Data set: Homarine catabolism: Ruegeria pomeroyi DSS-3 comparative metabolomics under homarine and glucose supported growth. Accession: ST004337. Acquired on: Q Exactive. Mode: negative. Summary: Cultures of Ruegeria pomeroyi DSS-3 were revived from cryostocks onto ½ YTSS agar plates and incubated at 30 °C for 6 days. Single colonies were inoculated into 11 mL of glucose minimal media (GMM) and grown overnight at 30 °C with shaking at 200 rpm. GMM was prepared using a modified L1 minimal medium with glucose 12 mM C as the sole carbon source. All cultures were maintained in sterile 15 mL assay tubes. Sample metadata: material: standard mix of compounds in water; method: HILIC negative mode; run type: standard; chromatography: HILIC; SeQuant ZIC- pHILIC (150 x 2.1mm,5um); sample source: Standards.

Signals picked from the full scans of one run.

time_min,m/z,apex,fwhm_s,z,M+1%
12.29,185.082,4.6e4,11,-,-
12.29,164.082,4.3e4,20,-,-
12.29,132.019,3.8e4,12,-,-
12.31,608.079,7.7e4,14,-,-
12.31,169.992,7.6e4,19,-,-
12.31,189.978,7.5e4,21,-,-
12.32,198.955,3.7e4,9,-,-
12.34,61.036,8.9e4,12,-,-
12.35,628.053,9.1e4,15,-,-
12.37,129.055,5.2e4,171,-,-
12.37,150.030,3.7e4,25,-,-
12.40,214.080,1.1e5,50,-,-
12.40,138.030,3.9e4,15,-,-
12.41,303.035,1.3e5,14,-,-
12.41,116.034,5.3e4,20,-,-
12.41,221.154,4.0e4,6,-,-
12.43,78.958,1.1e5,35,-,-
12.43,207.977,7.4e4,21,-,-
12.48,96.968,2.8e5,18,-,-
12.49,168.990,1.8e5,16,-,-
12.49,216.089,5.9e4,6,-,-
12.49,133.059,4.7e4,13,-,-
12.49,112.014,4.2e4,26,-,-
12.51,80.916,4.4e4,23,-,-
12.54,237.055,2.3e5,19,-,-
12.57,96.976,1.8e5,90,-,-
12.57,268.104,8.2e4,16,-,-
12.58,221.154,4.2e4,20,-,-
12.60,132.983,1.5e5,72,-,-
12.60,206.103,5.7e4,20,-,-
12.60,228.028,4.2e4,18,-,-
12.63,65.013,2.6e5,5,-,-
12.63,69.008,5.1e4,12,-,-
12.63,138.030,4.4e4,11,-,-
12.63,119.024,4.2e4,11,-,-
12.63,140.045,4.2e4,14,-,-
12.63,123.019,4.0e4,23,-,-
12.66,214.081,1.2e5,36,-,-
12.66,61.003,7.3e4,11,-,-
12.68,103.002,5.4e4,49,-,-
12.68,68.995,3.7e4,16,-,-
12.69,117.003,4.2e4,24,-,-
12.71,115.075,1.5e5,246,-,-
12.72,404.105,1.8e5,9,-,-
12.72,363.091,1.4e5,12,-,-
12.72,134.046,7.3e4,13,-,-
12.72,585.134,5.6e4,12,-,-
12.74,363.078,1.3e5,11,-,-
12.74,182.996,4.3e4,27,-,-
12.75,403.071,5.7e4,13,-,-
12.75,387.115,4.9e4,11,-,-
12.75,226.823,4.1e4,35,-,-
12.77,447.991,7.5e4,19,-,-
12.79,66.008,1.7e5,4,-,-
12.79,173.082,9.4e4,6,-,-
12.79,245.014,8.7e4,23,-,-
12.79,134.071,6.0e4,13,-,-
12.79,216.089,5.5e4,12,-,-
12.79,84.019,4.7e4,12,-,-
12.79,161.082,4.6e4,15,-,-
12.79,210.078,4.1e4,10,-,-
12.80,227.201,4.9e4,68,-,-
12.80,69.008,4.8e4,15,-,-
12.80,245.022,3.9e4,25,-,-
12.82,426.022,2.9e5,20,-,-
12.82,116.034,4.2e4,80,-,-
12.83,115.003,1.3e5,29,-,-
12.83,61.036,8.6e4,11,-,-
12.83,184.062,4.7e4,18,-,-
12.86,466.002,1.1e5,21,-,-
12.86,427.025,4.2e4,13,-,-
12.88,61.017,9.9e4,9,-,-
12.89,220.970,4.6e4,16,-,-
12.93,134.046,8.7e4,25,-,-
12.93,230.015,4.5e4,17,-,-
12.94,88.003,1.3e5,66,-,-
12.94,61.026,4.6e4,43,-,-
12.96,96.959,8.0e4,15,-,-
12.96,61.005,4.6e4,21,-,-
12.97,122.975,1.9e5,35,-,-
13.00,103.039,3.8e4,50,-,-
13.00,107.037,3.8e4,25,-,-
13.02,102.988,7.1e4,20,-,-
13.02,128.034,6.0e4,9,-,-
13.04,89.023,5.9e4,101,-,-
13.04,89.013,3.8e4,29,-,-
13.05,134.981,7.5e4,44,-,-
13.07,238.948,6.5e4,32,-,-
13.07,206.952,5.1e4,47,-,-
13.07,188.954,4.1e4,6,-,-
13.08,134.017,8.3e4,10,-,-
13.08,256.947,5.7e4,30,-,-
13.10,180.957,1.2e5,48,-,-
13.10,84.989,3.8e4,4,-,-
13.10,221.154,3.7e4,29,-,-
13.10,61.026,3.6e4,7,-,-
13.11,65.013,3.1e5,5,-,-
13.11,92.024,2.9e5,11,-,-
13.11,122.035,2.2e5,10,-,-
13.11,134.035,2.2e5,16,-,-
